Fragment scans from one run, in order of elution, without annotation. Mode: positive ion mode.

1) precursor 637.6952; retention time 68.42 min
620.9115 26
619.9235 100
618.9561 40
609.9335 9
607.9998 6
605.8990 11
602.8999 16
595.9672 9
581.5906 36
577.7652 11

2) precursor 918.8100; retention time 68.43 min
902.0284 36
901.1035 14
900.1825 7
884.0955 13
859.9712 7
645.8911 10
619.7356 100
618.7119 7
617.7411 13
603.7665 32

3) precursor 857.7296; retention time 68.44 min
841.0958 14
840.0612 100
839.0531 16
801.9222 11
800.0022 9
797.8901 16
716.9547 26
538.7424 13
537.7397 12
184.0685 25

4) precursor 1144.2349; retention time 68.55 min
1126.3885 36
1084.4111 20
788.8672 22
592.9230 100
566.8685 24
556.6110 17
552.8525 31
541.8013 21
540.7291 24
531.6857 20

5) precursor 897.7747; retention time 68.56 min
882.0189 10
881.0426 56
880.1293 28
841.0226 7
840.1143 9
713.9136 16
641.7501 12
616.7494 7
615.8436 11
184.1385 100

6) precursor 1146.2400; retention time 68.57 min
1128.3104 25
1114.2388 100
905.9946 14
894.0260 13
594.8646 81
594.1165 18
585.8024 16
566.9207 13
561.6951 42
552.8120 47

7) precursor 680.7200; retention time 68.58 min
663.8866 22
662.8976 100
661.9506 12
645.9728 13
644.9723 3
628.0104 4
624.8270 5
595.8633 4
593.8466 16
592.9299 2

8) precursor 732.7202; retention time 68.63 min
264.2677 1
184.0732 100
151.1479 1
125.1326 1
124.9998 2
123.1168 3
111.1167 3
109.1012 4
97.1013 3
95.0856 2

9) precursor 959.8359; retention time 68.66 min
943.2657 30
942.1295 100
941.1349 38
925.1227 22
924.3167 21
904.1107 12
900.1412 31
884.2169 14
856.4604 12
606.8186 13

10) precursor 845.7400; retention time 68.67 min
828.9879 85
828.1051 37
827.3208 16
660.8407 100
593.5911 29
574.6442 20
565.6387 12
548.6338 17
547.6177 15
184.1250 64

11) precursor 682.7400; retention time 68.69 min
665.9164 23
664.9305 100
663.7811 5
647.8789 19
647.0216 11
634.0512 3
625.8485 2
551.8414 3
521.7875 2
451.7056 2

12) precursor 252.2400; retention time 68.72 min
194.0878 1
154.0388 7
153.1759 100
152.2008 2
140.8997 3
140.1691 49
138.1649 79

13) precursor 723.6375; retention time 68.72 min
706.8530 34
705.8878 100
704.9879 32
688.9698 12
666.0348 13
663.8568 10
662.8862 9
625.8179 11
606.9358 17
599.8162 11

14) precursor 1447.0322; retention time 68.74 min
1431.6210 38
1430.6901 54
881.8373 35
874.8335 43
873.7639 100
872.7811 81
871.7598 37
855.7617 46
854.6775 57
847.7172 63

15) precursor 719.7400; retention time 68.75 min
702.9122 32
701.9432 100
701.0032 33
683.8470 17
663.9513 12
661.8490 12
659.8646 12
578.7634 69
525.8558 13
184.1077 17

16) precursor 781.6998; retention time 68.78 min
765.1085 20
764.0381 53
747.0135 18
725.8201 100
722.7603 19
669.8558 9
551.8174 9
538.8003 11
522.8098 10
521.6115 14

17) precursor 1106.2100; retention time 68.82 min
554.6134 51
553.6100 100
552.6066 47
535.6006 1
297.3345 3
296.3305 4

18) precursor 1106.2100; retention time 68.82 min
555.3913 2
554.7792 49
553.8005 100
552.8268 51

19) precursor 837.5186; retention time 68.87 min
820.5522 100
781.0004 11
778.9316 35
480.7018 7
464.5493 9
461.8598 5
446.2562 6
444.3990 5
389.7073 6
340.0994 47

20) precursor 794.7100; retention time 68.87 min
777.8358 45
577.6876 34
576.6938 22
549.6635 48
548.6838 40
523.6356 100
522.6523 93
521.6814 27
495.6052 31
493.5913 10

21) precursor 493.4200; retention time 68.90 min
475.6838 100
474.7205 24
457.6804 13
434.6781 8
366.6978 6
266.1404 7
257.3141 55
155.1727 24
135.1447 41
121.1594 28

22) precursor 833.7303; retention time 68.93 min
823.7419 36
818.0237 100
817.0632 75
800.1084 64
775.8439 46
774.7670 45
747.9124 62
606.7654 38
578.7302 34
495.7157 40

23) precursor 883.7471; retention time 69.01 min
867.0731 18
866.1290 76
865.2057 19
848.1130 7
827.9855 8
826.0393 13
824.0610 26
798.9358 100
627.6954 7
601.6736 28

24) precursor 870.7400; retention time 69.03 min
853.9547 100
853.0482 15
836.0475 9
601.6819 14
599.6910 14
575.6664 34
574.6611 33
573.6808 22
572.6542 10
551.7143 11

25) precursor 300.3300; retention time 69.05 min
283.3200 100
258.2831 53
254.7660 39
244.3011 12
223.2425 7
208.9109 17
197.1688 12
194.9394 7
168.0726 11
85.0480 38

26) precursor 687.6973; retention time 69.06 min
669.9498 100
651.9316 10
603.8588 9
561.7721 9
547.7720 9
533.7317 9
519.7253 9
477.6998 10
463.6644 9
407.6540 9

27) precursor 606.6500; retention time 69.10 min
589.8293 37
588.8185 100
587.7988 22
285.0519 50

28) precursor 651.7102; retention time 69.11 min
634.8318 50
633.8931 100
633.0598 28
619.9018 8
616.8395 17
606.9259 7
595.8342 12
593.7716 17
591.9028 10
357.7202 27

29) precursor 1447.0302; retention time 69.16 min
1428.8608 53
1388.6714 25
1371.5374 23
1191.9729 26
873.7543 27
872.7687 100
871.7795 96
854.7346 76
853.6715 32
575.8602 27

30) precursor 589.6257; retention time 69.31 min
572.8468 5
571.7597 100
533.7679 6
519.7368 12
505.7181 9
491.8683 5
477.7347 11
463.7359 9
435.6907 13
151.1347 9

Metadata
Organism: Homo sapiens
MS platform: LTQ Orbitrap Velos
Method: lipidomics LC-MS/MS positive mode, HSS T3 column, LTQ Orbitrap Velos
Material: primary human airway epithelial cells
Time: 48 h
Treatment: mock infection
Study: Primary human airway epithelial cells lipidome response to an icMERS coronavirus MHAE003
